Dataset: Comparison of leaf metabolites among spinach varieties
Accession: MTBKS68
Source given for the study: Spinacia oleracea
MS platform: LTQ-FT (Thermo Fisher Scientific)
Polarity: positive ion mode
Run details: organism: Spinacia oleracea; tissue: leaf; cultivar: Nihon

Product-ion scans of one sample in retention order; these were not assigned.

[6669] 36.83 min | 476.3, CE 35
Strong (>20%): 335.2. Weak (<5%): 458.2.

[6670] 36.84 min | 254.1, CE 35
Strong (>20%): 151.2 152.1. Medium (5-20%): 129.1 130.1 226.0 238.0 239.1. Weak (<5%): 166.8 168.2 178.9 180.2 198.2 212.0 225.3.

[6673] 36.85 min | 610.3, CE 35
Strong (>20%): 397.2 398.2 448.2 449.2 578.3. Medium (5-20%): 195.1 196.2 236.2 365.1 366.2 369.3 436.1 437.2. Weak (<5%): 174.1 237.2 337.2 367.3 368.2 561.0 577.4 592.2 593.3.

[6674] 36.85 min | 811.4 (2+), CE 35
Strong (>20%): 680.3 736.4 737.0 788.4 1165.5. Medium (5-20%): 666.2 667.0 722.7 723.5 728.0 737.9 793.5 1066.4 1164.6 1166.5 1222.5. Weak (<5%): 681.5 995.6 1065.4 1067.4 1221.7 1223.4.

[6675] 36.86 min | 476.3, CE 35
Strong (>20%): 335.2. Weak (<5%): 458.1.

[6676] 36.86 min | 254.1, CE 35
Strong (>20%): 151.1 152.2. Medium (5-20%): 129.1 225.2 238.2 239.2. Weak (<5%): 123.1 130.2 167.1 169.2 181.3 186.3 195.8 197.4 198.3 210.1 235.6.

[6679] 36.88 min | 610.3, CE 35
Strong (>20%): 195.2 397.2 398.2 448.2 449.2 578.2. Medium (5-20%): 196.2 236.2 365.2 366.2 368.2 369.1 436.2 437.1 593.3. Weak (<5%): 174.2 225.3 237.3 337.2 435.3 577.4 592.4.

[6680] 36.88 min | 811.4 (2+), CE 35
Strong (>20%): 680.2 737.0 788.4. Medium (5-20%): 666.2 681.0 722.8 736.3 793.6 1065.5 1066.5 1164.6 1165.5 1166.6 1222.6. Weak (<5%): 666.9 723.4 728.1 737.9 794.5 994.4 995.5 1067.5.

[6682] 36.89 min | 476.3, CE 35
Strong (>20%): 335.3. Weak (<5%): 458.1.

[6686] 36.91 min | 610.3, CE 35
Strong (>20%): 397.3 398.3 448.2 449.3 578.3. Medium (5-20%): 195.1 236.1 237.3 365.2 366.2 368.3 369.3 436.1 437.3 577.6. Weak (<5%): 174.3 196.2 224.4 337.2 414.2 592.4 593.2.

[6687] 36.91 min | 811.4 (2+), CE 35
Strong (>20%): 680.2 722.9 736.7 737.5 788.6. Medium (5-20%): 666.3 681.0 794.0 1066.5 1164.5 1165.6 1222.5. Weak (<5%): 456.2 727.8 789.5 793.3 802.1 994.5 995.3 1065.5 1166.6 1221.5.

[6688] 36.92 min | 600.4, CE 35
Strong (>20%): 507.3 508.3 582.4. Medium (5-20%): 207.1 209.1 221.1 222.2 233.3 281.2 365.3 377.2 442.4 526.3 564.4 581.5. Weak (<5%): 237.3 282.3 359.3 372.9 378.3 490.5 493.3.

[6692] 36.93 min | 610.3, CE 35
Strong (>20%): 397.2 398.2 448.3 449.2 578.3. Medium (5-20%): 195.2 196.2 236.2 365.2 366.2 368.2 369.3 436.1 437.2. Weak (<5%): 174.2 237.1 404.2 414.2 435.4 577.3 592.4 593.3.

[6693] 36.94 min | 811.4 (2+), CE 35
Strong (>20%): 680.3 722.9 736.8 737.4 788.4 1165.6. Medium (5-20%): 666.2 666.9 680.9 727.7 793.6 1066.4 1164.5 1166.6 1222.6. Weak (<5%): 728.6 789.1 794.5 995.4 1065.4 1221.8 1223.4.

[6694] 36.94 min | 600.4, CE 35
Strong (>20%): 507.2 508.3 582.4. Medium (5-20%): 221.3 365.3 442.4 564.4 581.5. Weak (<5%): 207.3 210.6 222.3 237.3 249.3 274.2 281.3 282.2 286.1 299.2 374.3 377.4 415.3 416.3.

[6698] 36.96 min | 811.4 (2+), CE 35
Strong (>20%): 680.5 736.7 737.5 788.4. Medium (5-20%): 666.5 679.9 722.8 793.6 1066.5 1164.4 1165.4 1166.4 1222.6. Weak (<5%): 308.2 681.3 723.5 727.7 780.1 995.5 1065.6 1221.6 1223.5.

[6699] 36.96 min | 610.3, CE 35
Strong (>20%): 195.1 397.3 398.3 448.2 449.3 578.4. Medium (5-20%): 196.2 236.2 365.2 366.2 368.2 369.2 436.2 437.2 577.4 592.3. Weak (<5%): 174.2 192.2 224.1 237.3 434.2 435.3.

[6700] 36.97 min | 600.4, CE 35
Strong (>20%): 507.3 508.3 581.3 582.4. Medium (5-20%): 209.3 221.1 237.2 281.3 359.4 365.2 377.3 378.2 391.3 490.4 563.3 564.4. Weak (<5%): 222.2 223.3 247.2 274.3 300.3 441.2.

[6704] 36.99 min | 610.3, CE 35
Strong (>20%): 397.2 398.2 448.2 449.2 578.2. Medium (5-20%): 195.2 196.2 236.2 365.1 366.2 368.2 369.2 435.3 436.3 437.3 592.3. Weak (<5%): 224.4 237.3 337.2 414.3 593.2.

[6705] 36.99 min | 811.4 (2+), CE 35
Strong (>20%): 680.4 736.8 737.4 788.3 1165.5. Medium (5-20%): 666.2 667.0 679.8 722.7 728.1 788.9 793.6 1065.5 1066.6 1164.5 1166.6 1222.4. Weak (<5%): 308.3 723.4 995.4 1221.5 1223.6.

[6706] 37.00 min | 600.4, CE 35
Strong (>20%): 507.3 508.4 581.3 582.3. Medium (5-20%): 207.3 209.2 221.2 222.3 281.1 287.3 391.3 442.3 490.4 494.4 526.4 563.3 564.4. Weak (<5%): 282.3 364.3 365.3 392.4 441.4.

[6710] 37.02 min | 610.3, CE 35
Strong (>20%): 397.2 398.2 448.2 449.3 578.3. Medium (5-20%): 195.1 196.2 236.1 237.2 365.2 366.2 369.2 436.2 437.2. Weak (<5%): 175.2 224.2 367.5 368.3 435.3 577.3 592.2 593.3.

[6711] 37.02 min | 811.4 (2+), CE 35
Strong (>20%): 680.0 680.6 736.9. Medium (5-20%): 666.2 722.7 788.2 793.5 1066.5 1164.5 1165.5 1221.6 1222.6. Weak (<5%): 308.2 666.9 681.5 723.6 727.7 728.5 788.9 995.5 1065.5 1166.6.

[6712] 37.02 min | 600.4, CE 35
Strong (>20%): 507.3 508.3 581.5 582.4. Medium (5-20%): 207.3 221.2 222.2 281.3 300.3 378.3 442.3 494.3 563.3 564.4. Weak (<5%): 209.3 210.4 233.2 282.1 287.3 365.3 392.4 490.5.

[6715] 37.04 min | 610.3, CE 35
Strong (>20%): 397.3 398.3 448.2 449.1 578.3. Medium (5-20%): 195.1 196.2 236.2 365.2 366.2 369.3 436.3 437.2. Weak (<5%): 174.2 237.1 367.2 368.2 435.2 561.3 577.2 592.2 593.3.

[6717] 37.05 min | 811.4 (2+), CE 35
Strong (>20%): 680.2 736.8 737.5 788.4. Medium (5-20%): 666.1 666.8 680.9 722.8 728.0 793.3 794.0 1065.5 1066.4 1164.7 1165.6 1166.5 1221.8 1222.6. Weak (<5%): 671.6 723.4 994.6 995.6.

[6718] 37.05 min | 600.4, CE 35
Strong (>20%): 507.3 508.3 582.3. Medium (5-20%): 221.2 222.3 282.3 374.3 392.3 442.4 489.5 564.5 581.3. Weak (<5%): 199.2 281.3 326.3 360.4 365.3 377.1 378.2 402.3 479.1 490.5.

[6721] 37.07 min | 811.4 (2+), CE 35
Strong (>20%): 680.2 736.7 737.4. Medium (5-20%): 666.4 680.9 722.9 788.5 793.6 1065.8 1066.6 1164.6 1165.6 1166.6 1222.6. Weak (<5%): 308.3 555.2 728.1 728.7 789.3 994.5 1067.7 1221.7.

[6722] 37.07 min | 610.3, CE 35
Strong (>20%): 397.2 398.3 448.2 449.2 578.3. Medium (5-20%): 195.1 196.2 236.2 365.1 366.2 369.2 436.2 437.2 577.2. Weak (<5%): 174.2 215.2 237.3 337.2 349.4 368.1 435.1 592.3.

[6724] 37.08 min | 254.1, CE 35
Strong (>20%): 151.2 152.2. Medium (5-20%): 129.1 225.1 226.1 238.2 239.2. Weak (<5%): 123.3 130.2 154.2 168.3 180.1 182.1 185.1 186.1 197.3 198.2 208.9 211.2.

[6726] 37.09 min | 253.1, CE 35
Strong (>20%): 151.2. Medium (5-20%): 166.5 182.3 197.2 207.0 225.3 238.1 243.4 253.2. Weak (<5%): 79.5 129.2 152.2 169.3 179.3 185.0 239.2.

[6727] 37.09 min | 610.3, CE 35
Strong (>20%): 397.3 398.2 448.1 449.2 578.2. Medium (5-20%): 195.2 196.2 236.2 365.2 366.2 368.1 369.2 436.2 437.2 577.3. Weak (<5%): 174.2 224.3 237.2 349.2 435.4 592.3 593.3.

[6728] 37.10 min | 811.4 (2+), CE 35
Strong (>20%): 680.2 736.9. Medium (5-20%): 666.2 680.9 722.8 728.1 788.3 793.8 1066.5 1164.7 1165.5 1222.5. Weak (<5%): 456.3 667.0 723.4 738.0 789.0 792.8 801.8 1065.4 1166.6 1221.4.

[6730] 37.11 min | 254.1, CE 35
Strong (>20%): 151.0 152.1 238.3. Medium (5-20%): 129.2 142.2 168.1 185.1 186.4 195.6 198.3 226.2 239.1. Weak (<5%): 123.1 130.0 155.3 166.1 167.3 169.2 197.3 218.4 225.1 227.4.

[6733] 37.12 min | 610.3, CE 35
Strong (>20%): 397.2 398.2 448.2 449.2 578.2. Medium (5-20%): 195.3 196.2 236.3 365.2 366.3 368.2 369.2 436.2 437.2. Weak (<5%): 174.2 224.2 237.2 367.4 434.2 435.4 577.2 593.2.

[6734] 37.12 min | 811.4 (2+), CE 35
Strong (>20%): 680.6 736.8 737.5 788.5. Medium (5-20%): 666.2 680.0 722.7 728.1 793.2 794.0 1066.4 1164.5 1165.5 1166.5 1222.5. Weak (<5%): 666.9 723.4 994.4 995.5 1065.4 1067.4 1223.6.

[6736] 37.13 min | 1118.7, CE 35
Strong (>20%): 829.9 886.8.

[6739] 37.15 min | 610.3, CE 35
Strong (>20%): 397.2 398.2 448.2 449.2 578.2. Medium (5-20%): 195.1 236.1 365.2 366.2 368.2 369.2 436.2 437.2 592.3. Weak (<5%): 196.2 224.1 237.2 349.2 434.3 577.2 581.4 593.3.

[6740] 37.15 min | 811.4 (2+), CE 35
Strong (>20%): 680.2 736.9. Medium (5-20%): 666.3 681.0 722.8 788.4 793.7 1066.5 1164.5 1165.5 1166.6 1222.5. Weak (<5%): 439.2 657.8 667.0 723.6 728.0 780.1 794.5 995.5 1065.5 1223.5.

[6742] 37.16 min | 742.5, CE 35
Strong (>20%): 601.5. Medium (5-20%): 600.9. Weak (<5%): 599.4.

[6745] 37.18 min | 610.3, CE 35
Strong (>20%): 397.2 398.3 448.2 449.3 578.2. Medium (5-20%): 195.2 236.2 365.2 366.2 368.1 369.2 436.2 437.2 577.4. Weak (<5%): 174.2 196.2 224.3 237.1 435.4 561.0 592.1 593.2.

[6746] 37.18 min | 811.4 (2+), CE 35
Strong (>20%): 680.4 736.9 788.5. Medium (5-20%): 666.2 722.7 728.0 737.8 793.5 794.4 1066.4 1164.6 1165.5 1222.6. Weak (<5%): 439.2 666.8 681.4 723.4 994.5 1065.4 1166.4 1221.6 1223.6.

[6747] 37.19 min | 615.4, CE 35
Strong (>20%): 523.3 597.4. Medium (5-20%): 221.2 389.3 505.2 509.4 541.3 557.3 579.4. Weak (<5%): 203.3 211.3 233.3 235.2 287.2 299.2 311.3 315.2 411.3 417.2 429.4 457.2 539.4.

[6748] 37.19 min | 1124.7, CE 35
Strong (>20%): 1066.5 1106.6. Medium (5-20%): 995.5. Weak (<5%): 1038.6 1096.6.

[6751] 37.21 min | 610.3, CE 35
Strong (>20%): 397.3 398.2 448.2 449.2 578.3. Medium (5-20%): 195.1 236.2 365.2 366.2 369.3 437.3. Weak (<5%): 196.2 224.1 237.1 368.1 435.3 436.3 560.8 577.5 593.3.

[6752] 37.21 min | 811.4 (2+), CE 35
Strong (>20%): 680.1 736.3 737.0 788.1. Medium (5-20%): 666.2 680.9 722.7 723.5 727.7 788.9 793.2 793.9 801.7 994.4 1065.4 1066.4 1164.5 1165.5 1166.5 1221.5 1222.5. Weak (<5%): 995.4.

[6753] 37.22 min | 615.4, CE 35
Strong (>20%): 523.3 597.3. Medium (5-20%): 221.1 389.3 417.3 505.4 509.3 541.3 557.3 579.3. Weak (<5%): 203.3 209.2 211.2 235.3 287.3 289.1 299.3 375.2 377.2 387.3 429.4 457.3.

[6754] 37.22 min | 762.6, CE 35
Strong (>20%): 265.6 308.0 472.3 478.3 480.1 496.4 505.4 506.4 554.1 578.4 612.1 630.6 649.6 702.1 719.4 724.1 726.0 744.1 745.7. Medium (5-20%): 636.8 663.8 715.0.

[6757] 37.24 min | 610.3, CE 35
Strong (>20%): 397.2 398.2 448.2 449.2 578.3. Medium (5-20%): 195.2 236.2 365.2 366.2 368.2 369.3 435.2 436.2 437.2 577.3 592.3. Weak (<5%): 174.2 196.2 224.0 237.2 337.3 349.2.

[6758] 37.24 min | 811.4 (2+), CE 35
Strong (>20%): 680.2 736.8 737.4 1165.5. Medium (5-20%): 666.3 680.9 722.7 727.9 788.3 788.9 793.5 794.3 1065.4 1066.4 1164.5 1166.5 1222.5. Weak (<5%): 666.9 723.5 802.0 995.4 1221.5.

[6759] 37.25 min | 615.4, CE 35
Strong (>20%): 523.2 597.3. Medium (5-20%): 221.2 389.4 505.4 509.3 541.4 557.4 579.4. Weak (<5%): 207.2 209.1 233.2 237.2 287.2 297.4 311.2 363.4 387.3 411.3 417.3 429.3 457.1.

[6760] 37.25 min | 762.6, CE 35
Strong (>20%): 479.4 480.2 505.4 579.3 583.7 621.4 674.1 680.4 698.7 702.5 712.8 719.4 727.5 744.5. Medium (5-20%): 375.6 409.4 497.8 504.2 600.1 601.3 645.1 678.1.

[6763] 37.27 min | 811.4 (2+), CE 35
Strong (>20%): 680.5 736.9. Medium (5-20%): 666.2 679.9 722.8 728.0 788.5 1066.4 1164.4 1165.5 1222.6. Weak (<5%): 666.9 723.5 793.3 794.1 995.5 1065.5 1166.5 1221.8.

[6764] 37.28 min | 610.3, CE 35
Strong (>20%): 397.2 398.2 448.2 449.2 578.2. Medium (5-20%): 195.1 196.2 236.2 237.2 365.2 366.2 368.2 369.2 436.1 437.1. Weak (<5%): 334.3 349.2 435.2 561.3 577.1 592.1 593.3.

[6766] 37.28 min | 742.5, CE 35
Strong (>20%): 601.4.

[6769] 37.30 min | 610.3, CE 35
Strong (>20%): 397.2 398.2 448.2 449.2 578.3. Medium (5-20%): 195.2 236.2 365.1 366.2 368.2 369.3 436.1 437.1 577.3 592.2. Weak (<5%): 174.1 196.2 224.3 237.2 434.2 435.1 593.3.

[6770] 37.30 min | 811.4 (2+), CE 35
Strong (>20%): 680.2 736.8 737.4. Medium (5-20%): 666.2 680.9 723.0 788.3 789.0 793.8 1066.5 1164.4 1165.5 1166.7 1222.5. Weak (<5%): 666.9 681.5 727.8 728.5 995.4 1065.4 1221.4 1223.6.

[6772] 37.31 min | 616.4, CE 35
Strong (>20%): 524.3 598.3. Medium (5-20%): 221.3 222.4 364.2 389.9 506.1 510.2 523.3 542.5 558.3 580.5. Weak (<5%): 209.3 235.3 237.3 287.3 289.5 297.3 298.3 378.3 430.4 466.1.

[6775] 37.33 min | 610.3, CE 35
Strong (>20%): 397.2 398.2 448.2 449.3 578.3. Medium (5-20%): 195.1 196.2 236.3 365.2 366.2 368.3 369.2 436.2 437.2 577.2 592.3. Weak (<5%): 174.2 224.2 237.2 337.2 561.3 593.3.

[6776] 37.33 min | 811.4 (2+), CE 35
Strong (>20%): 680.2 736.9. Medium (5-20%): 666.2 681.0 722.7 727.9 788.5 793.7 1164.7 1165.6 1166.7 1222.5. Weak (<5%): 666.9 723.5 728.6 738.0 995.4 1065.7 1066.5 1221.4 1223.6.

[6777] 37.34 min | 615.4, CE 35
Strong (>20%): 523.3 597.3. Medium (5-20%): 221.1 249.3 287.3 363.4 389.3 411.4 417.2 429.4 505.2 509.3 557.3 579.4. Weak (<5%): 195.1 197.3 203.2 209.1 235.4 373.3 465.3 539.4.

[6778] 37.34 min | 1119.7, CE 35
Strong (>20%): 709.6 855.4 892.6.

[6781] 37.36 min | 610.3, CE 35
Strong (>20%): 397.2 398.3 448.3 449.2 578.3. Medium (5-20%): 195.1 236.1 365.2 366.3 368.2 369.3 436.1 437.2. Weak (<5%): 174.2 196.2 224.2 237.1 435.2 561.3 577.6 592.2 593.2.
